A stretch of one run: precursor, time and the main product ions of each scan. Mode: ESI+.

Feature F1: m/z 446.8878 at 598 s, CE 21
peak_list <- data.frame(Mz = c(174.938, 160.079, 68.041, 101.861),
  height = c(999, 375, 356, 350))

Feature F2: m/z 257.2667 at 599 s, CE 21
peak_list <- data.frame(Mz = c(257.267, 195.013, 196.005, 151.903, 194.010, 209.258),
  height = c(999, 24, 16, 8, 8, 7))

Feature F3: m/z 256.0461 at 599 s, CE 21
peak_list <- data.frame(Mz = c(256.046, 194.009, 125.107, 88.076),
  height = c(999, 645, 77, 71))

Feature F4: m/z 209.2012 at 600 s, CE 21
peak_list <- data.frame(Mz = c(209.201, 149.023),
  height = c(999, 45))

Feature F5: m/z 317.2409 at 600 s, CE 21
peak_list <- data.frame(Mz = c(102.128, 203.085, 189.919, 265.762, 107.974, 52.951, 74.920),
  height = c(999, 683, 141, 130, 129, 113, 112))

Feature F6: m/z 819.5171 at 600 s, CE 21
peak_list <- data.frame(Mz = c(156.175, 429.237, 267.912, 568.534, 431.978, 381.332, 365.080),
  height = c(999, 894, 747, 740, 732, 732, 724))

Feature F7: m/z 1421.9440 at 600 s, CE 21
peak_list <- data.frame(Mz = c(1421.943, 274.970, 575.503, 573.487, 849.469, 847.449, 547.471, 821.435, 601.517, 875.479, 504.403, 256.959, 166.868, 307.892),
  height = c(999, 331, 144, 138, 104, 96, 94, 79, 71, 60, 38, 36, 34, 34))

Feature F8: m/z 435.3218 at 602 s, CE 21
peak_list <- data.frame(Mz = c(435.324, 312.723, 351.371, 225.065, 203.141, 267.025),
  height = c(999, 295, 259, 254, 240, 223))

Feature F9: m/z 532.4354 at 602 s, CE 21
peak_list <- data.frame(Mz = c(142.123, 413.266, 496.441, 309.777, 79.995, 418.749, 439.769, 114.035),
  height = c(999, 404, 376, 348, 324, 314, 304, 296))

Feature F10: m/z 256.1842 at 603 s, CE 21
peak_list <- data.frame(Mz = c(256.184, 194.009, 125.107, 102.091, 88.076),
  height = c(999, 54, 8, 7, 7))

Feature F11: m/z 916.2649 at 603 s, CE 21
peak_list <- data.frame(Mz = c(355.070, 356.072, 371.101, 359.031, 237.112),
  height = c(999, 771, 732, 472, 405))

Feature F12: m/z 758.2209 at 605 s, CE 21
peak_list <- data.frame(Mz = c(758.221, 184.073, 299.062, 281.050, 355.070, 359.030, 415.037, 429.088, 503.108, 221.084, 149.045, 341.018, 239.095, 225.043),
  height = c(999, 374, 288, 147, 141, 130, 106, 95, 81, 81, 80, 77, 74, 58))

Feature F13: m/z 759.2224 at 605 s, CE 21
peak_list <- data.frame(Mz = c(759.223, 184.073, 299.062, 281.051, 430.089, 300.062, 149.045, 415.035, 416.038, 359.029, 429.089, 504.106, 239.095, 221.084),
  height = c(999, 695, 193, 109, 109, 108, 96, 77, 75, 72, 66, 62, 61, 59))

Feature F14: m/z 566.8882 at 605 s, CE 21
peak_list <- data.frame(Mz = c(328.340, 311.314, 158.964, 283.283, 327.337, 300.309, 310.331, 282.279, 310.310, 282.298, 309.328, 281.295, 528.972, 430.913),
  height = c(999, 880, 758, 694, 672, 634, 616, 608, 555, 481, 460, 416, 275, 274))

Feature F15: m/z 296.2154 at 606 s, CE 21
peak_list <- data.frame(Mz = c(296.216, 207.186, 125.107, 208.189, 202.069),
  height = c(999, 489, 216, 8, 5))

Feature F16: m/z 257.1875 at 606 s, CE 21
peak_list <- data.frame(Mz = c(257.188, 195.012, 196.006, 65.085, 132.827, 68.952, 105.876, 189.230),
  height = c(999, 20, 20, 14, 12, 12, 12, 11))

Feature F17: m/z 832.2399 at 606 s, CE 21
peak_list <- data.frame(Mz = c(832.239, 184.073, 355.070, 221.085, 415.036, 299.062, 281.051, 239.095, 185.077, 429.090, 696.843, 207.866, 137.034, 170.154),
  height = c(999, 763, 689, 149, 136, 117, 105, 84, 82, 77, 77, 74, 73, 72))

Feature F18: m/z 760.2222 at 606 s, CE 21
peak_list <- data.frame(Mz = c(184.073, 760.221, 299.061, 355.070, 359.027, 300.061, 417.034, 431.085, 86.096, 301.058, 429.088, 185.077, 360.028, 158.964),
  height = c(999, 363, 54, 27, 26, 25, 23, 23, 21, 21, 20, 20, 17, 17))

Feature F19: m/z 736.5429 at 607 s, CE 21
peak_list <- data.frame(Mz = c(736.543, 663.452, 551.326, 607.390, 495.265, 96.951, 580.678, 525.753, 107.966, 169.914),
  height = c(999, 185, 123, 112, 47, 30, 27, 24, 24, 23))

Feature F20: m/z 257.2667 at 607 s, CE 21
peak_list <- data.frame(Mz = c(257.267, 195.012, 196.005, 139.815, 236.930, 126.093, 102.876),
  height = c(999, 17, 12, 9, 8, 8, 7))

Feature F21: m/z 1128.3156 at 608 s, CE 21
peak_list <- data.frame(Mz = c(355.070, 221.084, 429.088, 299.062, 356.070, 359.028, 239.095, 149.045, 225.043, 430.090, 281.051, 341.018, 300.061, 415.036),
  height = c(999, 521, 438, 428, 414, 360, 295, 277, 269, 247, 238, 188, 161, 160))

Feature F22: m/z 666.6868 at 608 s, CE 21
peak_list <- data.frame(Mz = c(102.128, 666.687, 565.565, 554.335, 610.402, 422.288, 156.023, 471.827, 211.783, 625.028, 216.862),
  height = c(999, 197, 130, 104, 63, 59, 52, 51, 49, 45, 44))

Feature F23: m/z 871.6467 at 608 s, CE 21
peak_list <- data.frame(Mz = c(184.073, 209.201, 245.870, 281.170, 258.198, 457.942, 171.209, 390.354, 743.067, 94.075),
  height = c(999, 975, 151, 141, 136, 135, 134, 127, 126, 113))

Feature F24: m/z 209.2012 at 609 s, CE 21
peak_list <- data.frame(Mz = c(209.201, 149.023, 167.034),
  height = c(999, 51, 6))

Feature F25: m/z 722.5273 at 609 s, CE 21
peak_list <- data.frame(Mz = c(722.527, 663.454, 607.391, 551.327, 495.264, 608.398, 319.082, 423.150, 346.270, 578.459, 570.417, 676.970, 511.071),
  height = c(999, 337, 249, 177, 115, 21, 20, 20, 20, 19, 19, 19, 18))

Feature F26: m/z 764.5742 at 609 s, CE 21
peak_list <- data.frame(Mz = c(102.128, 764.574, 607.390, 663.453),
  height = c(999, 370, 20, 17))

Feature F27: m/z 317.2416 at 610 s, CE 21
peak_list <- data.frame(Mz = c(102.128, 85.951, 253.011),
  height = c(999, 131, 128))

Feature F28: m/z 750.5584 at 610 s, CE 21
peak_list <- data.frame(Mz = c(88.112, 750.558, 663.454, 607.389),
  height = c(999, 567, 18, 15))

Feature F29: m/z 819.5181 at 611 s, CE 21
peak_list <- data.frame(Mz = c(156.175, 184.074, 203.071),
  height = c(999, 816, 671))

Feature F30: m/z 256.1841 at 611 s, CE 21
peak_list <- data.frame(Mz = c(256.184, 194.009, 125.107, 88.076),
  height = c(999, 53, 9, 7))

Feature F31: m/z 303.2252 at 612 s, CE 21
peak_list <- data.frame(Mz = c(102.128, 88.112, 57.928),
  height = c(999, 117, 98))

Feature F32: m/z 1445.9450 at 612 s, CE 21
peak_list <- data.frame(Mz = c(872.452, 871.445, 575.504, 278.941, 854.436, 296.952, 576.506, 853.434, 1445.941, 274.969, 843.412, 603.530, 718.453, 547.473),
  height = c(999, 893, 842, 654, 643, 570, 501, 489, 402, 202, 148, 147, 132, 128))

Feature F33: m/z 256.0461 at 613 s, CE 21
peak_list <- data.frame(Mz = c(256.046, 194.009, 88.076, 125.107),
  height = c(999, 592, 94, 66))

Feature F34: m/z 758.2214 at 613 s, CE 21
peak_list <- data.frame(Mz = c(758.221, 184.073, 299.062, 359.029, 415.037, 429.088, 503.107, 355.070, 281.051, 149.045, 221.084, 239.095, 341.019, 225.042),
  height = c(999, 392, 302, 171, 132, 131, 120, 120, 107, 77, 64, 60, 55, 47))

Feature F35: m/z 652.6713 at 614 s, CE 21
peak_list <- data.frame(Mz = c(88.112, 652.667, 565.565, 327.336, 404.885, 222.175, 553.949, 165.811, 371.101, 353.339, 154.816),
  height = c(999, 432, 136, 91, 84, 79, 77, 76, 75, 72, 70))

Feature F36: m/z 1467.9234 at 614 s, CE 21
peak_list <- data.frame(Mz = c(1467.924, 875.418, 1213.700, 847.385, 903.448, 876.421, 202.067, 1163.683, 1191.720, 599.213, 875.317, 621.192, 571.179, 593.168),
  height = c(999, 185, 29, 26, 20, 18, 17, 17, 16, 14, 14, 14, 12, 10))

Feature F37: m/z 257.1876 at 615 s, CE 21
peak_list <- data.frame(Mz = c(257.188, 195.013, 76.981, 81.004),
  height = c(999, 36, 14, 11))

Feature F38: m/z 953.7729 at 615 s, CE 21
peak_list <- data.frame(Mz = c(953.774, 184.073, 355.070, 371.101, 356.072, 372.103, 299.062, 359.029, 281.052, 445.119, 185.077, 446.119, 285.010, 223.064),
  height = c(999, 849, 553, 308, 174, 156, 150, 115, 98, 92, 81, 81, 75, 75))

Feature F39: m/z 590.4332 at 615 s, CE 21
peak_list <- data.frame(Mz = c(102.128, 590.431, 468.334, 139.920, 141.863, 227.209),
  height = c(999, 427, 213, 193, 175, 170))

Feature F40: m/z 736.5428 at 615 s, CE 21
peak_list <- data.frame(Mz = c(736.542, 663.454, 607.389, 551.328, 495.264, 382.993, 666.562, 376.933, 488.429, 319.220, 244.044, 101.872),
  height = c(999, 132, 105, 104, 46, 28, 28, 27, 27, 26, 25, 23))

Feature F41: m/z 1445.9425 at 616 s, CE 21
peak_list <- data.frame(Mz = c(872.448, 274.969, 278.940, 576.505, 575.503, 854.436, 873.459, 871.444, 853.430, 296.951, 855.438, 599.502, 577.510, 197.984),
  height = c(999, 904, 850, 831, 731, 586, 564, 508, 485, 439, 437, 432, 338, 321))

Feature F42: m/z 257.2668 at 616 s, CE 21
peak_list <- data.frame(Mz = c(257.267, 195.013, 226.115, 88.076, 196.006, 76.051, 50.912, 251.823, 108.894, 67.891),
  height = c(999, 21, 9, 9, 9, 9, 9, 8, 8, 8))

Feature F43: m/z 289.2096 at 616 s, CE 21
peak_list <- data.frame(Mz = c(88.112, 158.964, 140.220, 207.190, 76.583, 59.301, 238.315, 53.872, 50.533),
  height = c(999, 171, 145, 140, 139, 139, 135, 128, 119))

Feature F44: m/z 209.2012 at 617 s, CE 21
peak_list <- data.frame(Mz = c(209.201, 149.023, 167.034),
  height = c(999, 47, 7))

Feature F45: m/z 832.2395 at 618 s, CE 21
peak_list <- data.frame(Mz = c(832.239, 355.070, 184.073, 299.062, 221.085, 202.090, 149.045, 415.035, 429.090, 281.052, 170.154, 711.591, 745.469, 158.964),
  height = c(999, 511, 388, 150, 110, 89, 87, 85, 84, 79, 65, 62, 60, 60))

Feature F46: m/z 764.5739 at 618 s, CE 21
peak_list <- data.frame(Mz = c(102.128, 764.574, 607.392, 663.452),
  height = c(999, 362, 16, 12))

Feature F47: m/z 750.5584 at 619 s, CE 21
peak_list <- data.frame(Mz = c(88.112, 750.558, 663.453, 551.329, 607.392),
  height = c(999, 546, 17, 16, 16))

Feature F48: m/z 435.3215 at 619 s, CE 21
peak_list <- data.frame(Mz = c(435.324, 331.397, 358.866, 233.221, 50.940, 100.086),
  height = c(999, 240, 217, 198, 191, 191))

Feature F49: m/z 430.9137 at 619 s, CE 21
peak_list <- data.frame(Mz = c(158.964, 430.913, 60.081, 64.977, 98.984, 328.984, 303.900, 102.942, 129.860, 99.135, 286.880),
  height = c(999, 147, 125, 103, 64, 38, 38, 35, 34, 34, 30))

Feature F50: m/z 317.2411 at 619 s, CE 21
peak_list <- data.frame(Mz = c(102.128, 72.034, 190.976, 131.003, 201.070, 61.070),
  height = c(999, 142, 132, 131, 127, 122))

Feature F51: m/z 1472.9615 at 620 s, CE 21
peak_list <- data.frame(Mz = c(274.969, 899.475, 575.502, 625.516, 849.463, 278.941, 871.453, 872.446, 603.530, 898.467, 618.626, 738.569, 1472.962, 601.517),
  height = c(999, 445, 407, 366, 331, 293, 267, 230, 226, 223, 170, 154, 153, 147))

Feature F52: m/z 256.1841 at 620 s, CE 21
peak_list <- data.frame(Mz = c(256.184, 194.009, 88.076, 125.107),
  height = c(999, 61, 10, 8))

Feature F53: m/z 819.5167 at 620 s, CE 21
peak_list <- data.frame(Mz = c(634.579, 718.515, 156.175, 772.364, 675.714, 115.021, 101.876, 202.968),
  height = c(999, 966, 964, 941, 897, 892, 808, 778))

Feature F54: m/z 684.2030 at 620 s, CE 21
peak_list <- data.frame(Mz = c(684.202, 429.088, 359.029, 355.069, 341.018, 73.047, 225.043, 281.051, 221.084, 239.095, 230.242, 120.964, 382.950, 367.882),
  height = c(999, 449, 289, 275, 148, 91, 88, 72, 66, 60, 47, 46, 44, 43))

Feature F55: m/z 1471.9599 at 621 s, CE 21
peak_list <- data.frame(Mz = c(1471.958, 871.447, 897.465, 278.941, 296.951, 575.502, 601.519, 879.452, 853.433, 899.477, 869.429, 997.625, 576.500, 255.715),
  height = c(999, 130, 101, 87, 74, 65, 58, 49, 49, 37, 32, 16, 16, 16))

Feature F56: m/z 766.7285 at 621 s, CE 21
peak_list <- data.frame(Mz = c(102.128, 103.131, 766.733, 104.107, 307.830, 88.112, 407.776, 415.340, 294.289),
  height = c(999, 239, 44, 39, 27, 23, 22, 22, 22))

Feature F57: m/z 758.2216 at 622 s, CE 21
peak_list <- data.frame(Mz = c(758.222, 184.074, 299.062, 429.088, 415.036, 359.029, 281.051, 355.070, 503.107, 341.018, 149.045, 239.095, 221.084, 315.707),
  height = c(999, 318, 268, 141, 139, 129, 122, 112, 91, 88, 74, 68, 41, 27))

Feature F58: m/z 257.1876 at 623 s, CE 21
peak_list <- data.frame(Mz = c(257.187, 195.013, 196.005, 243.976, 143.813, 52.010, 251.785, 194.009, 105.073, 115.037),
  height = c(999, 40, 18, 13, 13, 12, 12, 12, 11, 11))

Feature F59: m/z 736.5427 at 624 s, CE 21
peak_list <- data.frame(Mz = c(736.542, 663.452, 607.390, 551.326, 495.266, 625.008, 307.384, 378.185, 152.809, 101.881, 540.066, 191.059),
  height = c(999, 180, 167, 78, 46, 32, 31, 28, 27, 27, 26, 25))

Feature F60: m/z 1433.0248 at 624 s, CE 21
peak_list <- data.frame(Mz = c(589.518, 575.504, 576.506, 590.522, 1416.996, 1213.973, 505.492, 942.663, 218.249),
  height = c(999, 893, 808, 798, 602, 335, 299, 291, 285))

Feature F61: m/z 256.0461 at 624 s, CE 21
peak_list <- data.frame(Mz = c(256.046, 194.009),
  height = c(999, 621))

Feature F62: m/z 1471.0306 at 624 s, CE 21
peak_list <- data.frame(Mz = c(601.518, 575.503, 1454.005, 627.535, 603.535, 897.460, 599.505, 278.940, 576.507, 367.322, 733.302, 548.508, 224.982, 1229.501),
  height = c(999, 675, 445, 433, 283, 169, 168, 166, 147, 137, 131, 128, 126, 125))

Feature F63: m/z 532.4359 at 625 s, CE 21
peak_list <- data.frame(Mz = c(142.122, 250.225, 75.948, 121.032),
  height = c(999, 376, 335, 331))

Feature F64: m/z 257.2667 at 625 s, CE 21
peak_list <- data.frame(Mz = c(257.267, 195.012, 196.005, 207.905, 67.945, 117.098),
  height = c(999, 23, 18, 8, 8, 8))

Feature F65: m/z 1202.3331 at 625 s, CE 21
peak_list <- data.frame(Mz = c(1202.334, 355.070, 299.062, 429.089, 221.084, 359.028, 281.051, 225.043, 415.037, 341.018, 239.095, 149.045, 503.108, 295.103),
  height = c(999, 271, 201, 172, 158, 133, 122, 116, 88, 85, 83, 76, 50, 39))

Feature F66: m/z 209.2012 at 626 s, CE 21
peak_list <- data.frame(Mz = c(209.201, 149.023, 167.034),
  height = c(999, 47, 6))

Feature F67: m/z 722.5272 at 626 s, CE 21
peak_list <- data.frame(Mz = c(722.527, 663.453, 607.390, 551.328, 495.265, 664.458, 480.264, 407.124),
  height = c(999, 369, 309, 220, 87, 24, 19, 18))

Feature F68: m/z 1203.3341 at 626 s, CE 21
peak_list <- data.frame(Mz = c(357.068, 355.070, 221.084, 356.072, 431.087, 299.062, 281.051, 149.045, 239.096, 359.029, 225.042, 361.026, 429.089, 430.089),
  height = c(999, 956, 897, 611, 608, 587, 568, 562, 550, 545, 539, 463, 435, 398))

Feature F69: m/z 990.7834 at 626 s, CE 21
peak_list <- data.frame(Mz = c(355.070, 371.100, 990.785, 299.062, 356.070, 429.089, 372.103, 445.120, 285.009, 359.028, 373.100, 297.081, 341.018, 357.068),
  height = c(999, 599, 491, 449, 415, 340, 289, 262, 242, 217, 208, 152, 145, 140))

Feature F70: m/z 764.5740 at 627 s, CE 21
peak_list <- data.frame(Mz = c(102.128, 764.574, 607.389, 663.454),
  height = c(999, 374, 16, 15))

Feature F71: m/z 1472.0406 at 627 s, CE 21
peak_list <- data.frame(Mz = c(575.503, 601.520, 602.522, 278.940, 627.533, 871.442, 897.463, 853.438, 1455.010, 202.067, 628.538, 603.535, 296.951, 576.510),
  height = c(999, 907, 744, 653, 591, 494, 447, 439, 405, 368, 355, 347, 318, 276))

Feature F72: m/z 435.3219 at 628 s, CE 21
peak_list <- data.frame(Mz = c(435.325, 134.051, 428.965, 334.036, 360.331, 76.975, 73.949, 247.161),
  height = c(999, 281, 280, 274, 260, 251, 237, 230))

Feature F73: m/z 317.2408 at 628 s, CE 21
peak_list <- data.frame(Mz = c(102.128, 71.999, 103.051, 229.145, 57.009, 97.893, 248.901, 110.855, 123.980),
  height = c(999, 132, 124, 111, 108, 105, 102, 98, 94))

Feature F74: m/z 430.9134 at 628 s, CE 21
peak_list <- data.frame(Mz = c(158.964, 430.915, 64.977, 60.081, 195.171, 78.904, 69.057),
  height = c(999, 226, 155, 114, 54, 35, 34))

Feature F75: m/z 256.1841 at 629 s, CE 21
peak_list <- data.frame(Mz = c(256.184, 194.009, 102.091, 88.076, 125.107),
  height = c(999, 52, 8, 8, 6))

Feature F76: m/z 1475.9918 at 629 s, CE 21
peak_list <- data.frame(Mz = c(1475.988, 274.969, 601.518, 575.502, 627.534, 901.493, 849.460, 875.479, 603.534, 599.505, 873.464, 576.512, 987.801, 212.909),
  height = c(999, 282, 136, 135, 112, 77, 60, 56, 55, 49, 36, 27, 26, 26))

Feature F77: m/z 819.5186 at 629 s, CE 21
peak_list <- data.frame(Mz = c(306.828, 99.417, 155.713, 130.550, 121.768, 261.225),
  height = c(999, 982, 945, 934, 857, 837))

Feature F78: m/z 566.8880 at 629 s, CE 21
peak_list <- data.frame(Mz = c(299.306, 311.314, 282.280, 283.283, 310.310, 310.330, 300.310, 327.336, 158.964, 282.298, 328.341, 548.555, 389.733, 222.283),
  height = c(999, 933, 889, 677, 612, 574, 538, 531, 522, 395, 344, 312, 281, 274))

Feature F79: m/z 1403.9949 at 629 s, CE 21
peak_list <- data.frame(Mz = c(575.503, 577.518, 603.536, 549.486, 576.507, 1403.988, 578.517, 265.252, 682.930, 604.539, 1221.391, 1012.121, 938.531, 189.931),
  height = c(999, 973, 393, 338, 236, 107, 101, 84, 71, 63, 59, 56, 53, 52))

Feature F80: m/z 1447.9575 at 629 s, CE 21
peak_list <- data.frame(Mz = c(1447.957, 575.505, 576.505, 603.534, 1431.010, 604.536, 873.464, 278.941, 871.446, 853.433, 296.953, 577.518, 855.453, 845.437),
  height = c(999, 216, 141, 136, 133, 127, 115, 111, 99, 71, 68, 52, 45, 43))

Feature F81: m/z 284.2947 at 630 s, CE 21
peak_list <- data.frame(Mz = c(284.295, 284.056),
  height = c(999, 11))

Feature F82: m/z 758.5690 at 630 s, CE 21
peak_list <- data.frame(Mz = c(299.062, 184.073, 758.569, 359.029, 415.036, 281.052, 355.071, 429.089, 503.107, 341.018, 149.045, 221.085, 239.095, 300.061),
  height = c(999, 739, 707, 470, 421, 402, 334, 322, 314, 288, 279, 237, 218, 123))

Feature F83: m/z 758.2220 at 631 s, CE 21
peak_list <- data.frame(Mz = c(758.221, 184.073, 299.062, 359.028, 355.070, 415.036, 503.106, 429.087, 281.052, 239.095, 149.045, 341.017, 167.055, 221.085),
  height = c(999, 312, 306, 170, 145, 104, 90, 85, 77, 65, 56, 55, 47, 43))

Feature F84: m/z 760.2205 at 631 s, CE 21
peak_list <- data.frame(Mz = c(184.073, 760.221, 299.062, 281.051, 149.045, 301.060, 429.089, 158.964, 415.037, 638.247, 239.095, 509.954, 201.988, 432.518),
  height = c(999, 493, 49, 46, 44, 42, 39, 30, 27, 26, 25, 24, 23, 23))

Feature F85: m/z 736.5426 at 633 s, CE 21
peak_list <- data.frame(Mz = c(736.542, 607.390, 663.454, 551.328, 202.090, 495.264, 684.725, 244.100, 312.321, 88.112, 337.224, 137.075, 307.998, 223.280),
  height = c(999, 133, 116, 104, 44, 32, 27, 26, 24, 24, 24, 23, 23, 22))

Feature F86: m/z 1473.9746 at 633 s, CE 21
peak_list <- data.frame(Mz = c(1473.973, 871.447, 899.479, 278.940, 575.502, 603.534, 853.437, 296.951, 881.469, 717.443, 745.474, 198.975, 1191.711, 576.508),
  height = c(999, 141, 132, 90, 79, 77, 76, 76, 74, 23, 22, 16, 15, 14))

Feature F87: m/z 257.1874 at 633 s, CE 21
peak_list <- data.frame(Mz = c(257.188, 195.013, 196.005, 106.937, 97.908, 155.839, 82.903, 238.010),
  height = c(999, 23, 21, 13, 12, 12, 11, 11))

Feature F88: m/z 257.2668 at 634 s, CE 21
peak_list <- data.frame(Mz = c(257.267, 195.013, 196.006, 250.866, 134.835, 237.918, 206.081),
  height = c(999, 27, 11, 9, 9, 8, 8))

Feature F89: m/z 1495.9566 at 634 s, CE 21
peak_list <- data.frame(Mz = c(875.417, 904.452, 876.420, 903.451, 1495.958, 621.195, 627.533, 601.517, 1214.701, 1192.716, 599.207, 744.734, 1137.515, 1242.731),
  height = c(999, 992, 883, 880, 878, 316, 310, 300, 265, 210, 206, 153, 141, 132))

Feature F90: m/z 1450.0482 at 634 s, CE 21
peak_list <- data.frame(Mz = c(274.969, 575.503, 603.535, 1433.023, 577.512, 605.538, 576.510, 604.539, 601.519, 875.473, 849.464, 624.994, 578.511, 172.047),
  height = c(999, 981, 707, 705, 669, 569, 527, 524, 476, 388, 388, 268, 244, 237))

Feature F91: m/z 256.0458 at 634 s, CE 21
peak_list <- data.frame(Mz = c(256.046, 194.009, 88.076, 125.107),
  height = c(999, 531, 70, 68))

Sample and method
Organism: Homo sapiens; human cytomegalovirus
Mass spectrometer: Thermo Orbitrap Exploris 240
Preparation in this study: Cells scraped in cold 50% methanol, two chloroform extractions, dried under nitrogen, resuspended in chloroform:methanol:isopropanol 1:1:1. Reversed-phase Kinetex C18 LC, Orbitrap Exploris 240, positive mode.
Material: cultured primary fibroblast cells
Dose: 100 ug/mL
Strain: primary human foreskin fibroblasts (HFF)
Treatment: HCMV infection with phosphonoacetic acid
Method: positive mode, reversed phase C18
Time: 72 hours post infection
Data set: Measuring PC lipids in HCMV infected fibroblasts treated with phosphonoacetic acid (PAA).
